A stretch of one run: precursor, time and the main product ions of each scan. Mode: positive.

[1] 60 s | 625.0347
strong (>30%): 622.0295
medium (5-30%): 540.0063 623.0325
weak (<5%): 393.9723 475.9937 477.9898 558.0173

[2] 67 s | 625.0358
strong (>30%): 622.0292
medium (5-30%): 540.0067 623.0322
weak (<5%): 393.9703 455.9880 475.9937 477.9897 558.0167

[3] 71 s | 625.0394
strong (>30%): 622.0289
medium (5-30%): 540.0061 623.0320
weak (<5%): 393.9706 455.9883 475.9945 477.9894 558.0165

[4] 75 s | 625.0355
strong (>30%): 622.0291
medium (5-30%): 540.0062 623.0315
weak (<5%): 393.9709 475.9941 477.9894 558.0162

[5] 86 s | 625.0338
strong (>30%): 622.0292
medium (5-30%): 540.0057 623.0323
weak (<5%): 393.9711 475.9940 477.9908 558.0167

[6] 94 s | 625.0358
strong (>30%): 622.0289
medium (5-30%): 540.0060 623.0317
weak (<5%): 393.9712 455.9870 475.9930 477.9887 558.0165

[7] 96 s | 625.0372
strong (>30%): 622.0289
medium (5-30%): 540.0058 623.0321
weak (<5%): 393.9709 475.9940 477.9889 558.0162

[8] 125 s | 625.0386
strong (>30%): 622.0292
medium (5-30%): 540.0065 623.0314
weak (<5%): 393.9708 475.9936 477.9889 558.0170

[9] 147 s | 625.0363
strong (>30%): 622.0292
medium (5-30%): 540.0061 623.0322
weak (<5%): 393.9715 455.9872 475.9944 477.9901 558.0171

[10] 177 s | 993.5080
strong (>30%): 129.1026 244.1308 993.5031
medium (5-30%): 187.0724 213.0885 216.1367 226.1190 240.1333 313.1887 344.1266 355.1599 373.1718 491.2030 544.2052 619.3008 748.3480 826.4374 830.9049 831.4004 916.3678 972.2950 990.3080

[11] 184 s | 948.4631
strong (>30%): 316.1154 387.1499
medium (5-30%): 133.0603 159.0769 217.0838 227.0666 245.0787 258.1082 288.1198 289.1269 301.1498 317.1149 388.1550 486.2198 520.1898 700.3301 814.3866 948.4631
weak (<5%): 129.1049 286.1083 373.1330 701.3351

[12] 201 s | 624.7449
strong (>30%): 622.0290
medium (5-30%): 540.0062 623.0316
weak (<5%): 393.9709 455.9878 475.9946 477.9897 558.0173

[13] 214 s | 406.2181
strong (>30%): 406.2175
medium (5-30%): 381.7032 403.2072 403.7134

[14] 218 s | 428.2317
strong (>30%): 428.2304
medium (5-30%): 89.0603 133.0842 145.0191 277.0946 425.2213 425.7212 426.2261
weak (<5%): 129.1046

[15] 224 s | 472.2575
strong (>30%): 472.2569
medium (5-30%): 133.0866 469.2458 469.7520
weak (<5%): 100.9902 144.0775 447.2362

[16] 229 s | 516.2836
strong (>30%): 516.2835
medium (5-30%): 513.2763 513.7759
weak (<5%): 89.0627 133.0869 144.0783 166.0923 177.1169 218.0994 514.2793

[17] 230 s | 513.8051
strong (>30%): 133.0856 136.0762

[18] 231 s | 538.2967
strong (>30%): 538.2960
medium (5-30%): 535.2875 535.7901
weak (<5%): 89.0615 133.0863 144.0775 166.0905 177.1141 178.1185 188.1029 218.1005 221.1378 513.7771 536.2897 536.7947

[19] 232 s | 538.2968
strong (>30%): 538.2958
medium (5-30%): 89.0618 133.0878 535.2866
weak (<5%): 102.0677 177.1098 535.7914

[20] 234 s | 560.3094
strong (>30%): 560.3093
medium (5-30%): 557.3017
weak (<5%): 89.0596 133.0859 144.0783 166.0928 177.1081 221.1395 557.8054 558.2982 558.8027

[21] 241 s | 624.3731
strong (>30%): 622.0284
medium (5-30%): 540.0057
weak (<5%): 393.9707 455.9874 475.9935 477.9886 558.0161

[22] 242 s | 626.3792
strong (>30%): 623.0313
medium (5-30%): 541.0076 624.0350
weak (<5%): 89.0604 133.0867 394.9704 414.9778 476.9973 477.9920 478.9919 540.0044 559.0181 622.0278

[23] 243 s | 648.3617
strong (>30%): 648.3613
medium (5-30%): 129.1027 133.0875 645.3495
weak (<5%): 84.0837 89.0605 102.0675 104.0532 120.0832 124.0817 136.0755 144.0791 157.0972 166.0922 177.1125 187.1459 260.1090 312.1565 372.1946 373.1922 645.8580 646.3548

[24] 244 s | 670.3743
strong (>30%): 670.3739
medium (5-30%): 667.3611
weak (<5%): 89.0609 129.0992 133.0866 144.0792 166.0901 177.1128 188.1038 221.1395 481.2589 602.0133 611.3306 613.3411 622.0291 667.8661 668.3575

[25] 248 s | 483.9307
strong (>30%): 481.9266 482.2598 483.9299
medium (5-30%): 89.0611 102.0680 133.0876 144.0762 177.1130 221.1370 284.1402 467.2433
weak (<5%): 251.0815

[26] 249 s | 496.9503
strong (>30%): 89.0605 133.0859 144.0783
medium (5-30%): 102.0678 137.0628 146.0907 166.0910 177.1123 188.1033 218.0984 221.1460 393.2113 437.2347 481.9301

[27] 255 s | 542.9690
strong (>30%): 89.0612 124.0819 133.0868 144.0775 177.1120 540.6292 542.9689
medium (5-30%): 73.0304 80.0564 87.0456 102.0675 146.0929 166.0889 168.1046 188.1001 221.1361 349.1829 393.2118 437.2382 525.2928 540.9631 541.2935

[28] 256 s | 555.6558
strong (>30%): 89.0616 133.0867 177.1128
medium (5-30%): 73.0299 80.0560 87.0465 102.0688 124.0814 131.0679 134.0905 144.0770 146.0942 155.1073 166.0924 175.0970 221.1370 287.1519 393.2048 437.2274 481.2666 525.2896 551.3034

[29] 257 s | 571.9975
strong (>30%): 89.0620 102.0692 124.0807 133.0864 144.0776 177.1128 570.3113
medium (5-30%): 73.0313 80.0564 87.0462 146.0945 155.0987 166.0915 175.0969 188.1040 221.1367 349.1826 393.2168 435.2197 525.2839 569.3159 569.9813

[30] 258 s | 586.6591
strong (>30%): 133.0859 586.6573
medium (5-30%): 89.0603 102.0692 124.0822 144.0780 146.0938 166.0902 177.1120 188.1038 221.1391 584.6517 584.9855
weak (<5%): 80.0559 131.0707 168.1085 265.1666 349.1846 393.2104 481.2579 525.2872 558.0149

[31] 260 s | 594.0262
strong (>30%): 89.0609 102.0682 124.0808 133.0860 177.1121
medium (5-30%): 58.0455 73.0300 80.0558 87.0458 111.0695 117.0911 134.0894 144.0760 146.0942 155.1005 166.0928 221.1367
weak (<5%): 115.0741 168.1073

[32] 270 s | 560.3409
strong (>30%): 89.0614 102.0685 124.0809 133.0862 177.1135
medium (5-30%): 73.0303 80.0568 87.0442 131.0694 134.0905 144.0774 146.0932 147.0389 155.0968 166.0904 175.0940 188.1058 221.1416 349.1830 437.2387 481.2607 525.2853

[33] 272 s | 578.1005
strong (>30%): 89.0608 102.0687 124.0817 133.0861 177.1123
medium (5-30%): 58.0435 73.0299 80.0551 87.0456 131.0709 134.0901 144.0787 146.0949 155.1002 166.0907 221.1387
weak (<5%): 113.0595 117.0908 174.0733 175.0932 196.0882 576.5616

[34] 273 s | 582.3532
strong (>30%): 89.0608 102.0692 124.0806 133.0859 177.1137
medium (5-30%): 58.0432 73.0301 80.0554 90.0654 131.0659 134.0898 144.0761 146.0938 152.0610 155.0995 166.0885 188.1024 221.1360 481.2625 525.2933 558.0157 569.3184

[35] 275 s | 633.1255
strong (>30%): 89.0611 102.0685 124.0811 133.0863 177.1126
medium (5-30%): 58.0450 73.0308 80.0553 87.0457 117.0907 131.0703 134.0901 144.0777 146.0943 155.0992 166.0910 168.1081 188.1037 199.1266 221.1362
weak (<5%): 137.0635 174.0741

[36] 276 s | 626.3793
strong (>30%): 623.0317
medium (5-30%): 89.0610 133.0866 541.0086 624.0328
weak (<5%): 102.0690 124.0803 144.0786 146.0922 166.0908 177.1134 456.9917 476.9933 478.9901 542.0088 559.0200 622.0304

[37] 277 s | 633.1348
strong (>30%): 89.0609 102.0686 124.0814 133.0865 177.1124
medium (5-30%): 73.0303 80.0569 87.0461 111.0740 117.0927 146.0937 155.1001 166.0910 221.1390
weak (<5%): 58.0448 115.0775 131.0726 144.0773 159.1030 168.1040 175.0925 251.0802

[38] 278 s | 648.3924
strong (>30%): 89.0612 102.0681 133.0868 177.1133
medium (5-30%): 58.0461 80.0549 87.0459 111.0732 124.0814 134.0883 144.0778 146.0941 155.0994 166.0917 178.1165 188.1019 221.1400 254.1439 287.1471 481.2619 525.2899 613.3364

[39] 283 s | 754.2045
strong (>30%): 89.0609 102.0686 124.0814 133.0865 177.1124
medium (5-30%): 73.0299 80.0558 87.0457 117.0914 131.0704 134.0903 144.0772 146.0946 155.1008 166.0899 168.1080 188.1053 221.1386
weak (<5%): 113.0601 115.0766 137.0638 178.1142

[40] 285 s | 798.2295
strong (>30%): 89.0607 102.0685 124.0815 133.0866 177.1128
medium (5-30%): 73.0301 80.0559 87.0456 117.0918 131.0700 134.0902 144.0780 146.0942 155.1002 166.0907 168.1076 175.0953 188.1036 199.1257 210.1173 221.1389
weak (<5%): 796.6959

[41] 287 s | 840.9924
strong (>30%): 89.0613 124.0813 133.0867 177.1126
medium (5-30%): 80.0560 87.0448 102.0685 117.0914 131.0697 134.0887 144.0776 146.0947 155.0997 166.0925 168.1082 175.0949 188.1036 199.1259 221.1393
weak (<5%): 73.0304 111.0738 210.1169

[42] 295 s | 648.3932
strong (>30%): 89.0609 124.0818 133.0865 144.0777 166.0914 177.1120 188.1046
medium (5-30%): 102.0692 146.0940 168.1091 196.0871 207.0536 210.1163 221.1402 232.1308 233.0694 251.0814 262.1246 277.0954 284.1402 569.3103 613.3425

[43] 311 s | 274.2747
strong (>30%): 274.2730
medium (5-30%): 58.9640 99.9881 102.0916 106.0847 170.9518 256.2649

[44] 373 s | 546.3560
strong (>30%): 184.0737
medium (5-30%): 104.1084 146.9832 185.0773 339.2908 485.2637 546.3547
weak (<5%): 86.0998 124.9982 166.0632 258.1079 340.2929 363.2902 528.3517 544.3370

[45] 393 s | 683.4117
strong (>30%): 683.4080
medium (5-30%): 133.0867 144.0777 247.2039
weak (<5%): 89.0587 102.0672 121.0655 147.0780 165.0885 166.0931 177.1104 188.1029 210.1214 221.1407 248.2060 291.2305 407.2032 408.2126 451.2305 680.4035 680.8980 681.4028

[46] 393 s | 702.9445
strong (>30%): 89.0602 133.0860 144.0797 155.1001 166.0927 177.1105 247.2064 291.2336 407.2051 451.2298 644.0186
medium (5-30%): 121.0628 124.0793 146.0933 147.0810 165.0924 199.0927 254.1407 539.2784 639.3909

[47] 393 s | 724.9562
strong (>30%): 89.0619 121.0666 133.0860 144.0775 247.2026 407.2044 661.3966
medium (5-30%): 165.0918 177.1111 188.1037 291.2386 451.2261 495.2572

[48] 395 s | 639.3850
strong (>30%): 639.3805
medium (5-30%): 133.0883 636.3727 636.8748
weak (<5%): 89.0620 102.0684 144.0800 146.0953 166.0913 177.1187 188.1021 247.2072 451.2308 637.3692

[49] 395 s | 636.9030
strong (>30%): 133.0878 144.0785 146.0956 166.0877 177.1115 210.1149 247.2056 451.2330

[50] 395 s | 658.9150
strong (>30%): 89.0610 102.0677 133.0869 144.0784 177.1209 232.1293

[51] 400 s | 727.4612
strong (>30%): 727.4586
weak (<5%): 89.0618

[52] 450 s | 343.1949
strong (>30%): 343.1943
medium (5-30%): 263.0964
weak (<5%): 110.9767 151.0061 183.0322

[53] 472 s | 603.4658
strong (>30%): 321.2117 339.2216
medium (5-30%): 177.1286 322.2111 340.2258 357.2342
weak (<5%): 358.2362

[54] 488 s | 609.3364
strong (>30%): 609.3398
medium (5-30%): 607.3187

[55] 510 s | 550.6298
strong (>30%): 550.6266
weak (<5%): 298.3471 494.0072

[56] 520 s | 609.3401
strong (>30%): 609.3394
medium (5-30%): 283.2614

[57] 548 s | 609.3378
strong (>30%): 609.3377

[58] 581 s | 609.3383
strong (>30%): 609.3369

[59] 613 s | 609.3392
strong (>30%): 609.3397

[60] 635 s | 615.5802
strong (>30%): 615.5793
medium (5-30%): 613.3344

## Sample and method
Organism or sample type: Homo sapiens
Acquired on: impact
Study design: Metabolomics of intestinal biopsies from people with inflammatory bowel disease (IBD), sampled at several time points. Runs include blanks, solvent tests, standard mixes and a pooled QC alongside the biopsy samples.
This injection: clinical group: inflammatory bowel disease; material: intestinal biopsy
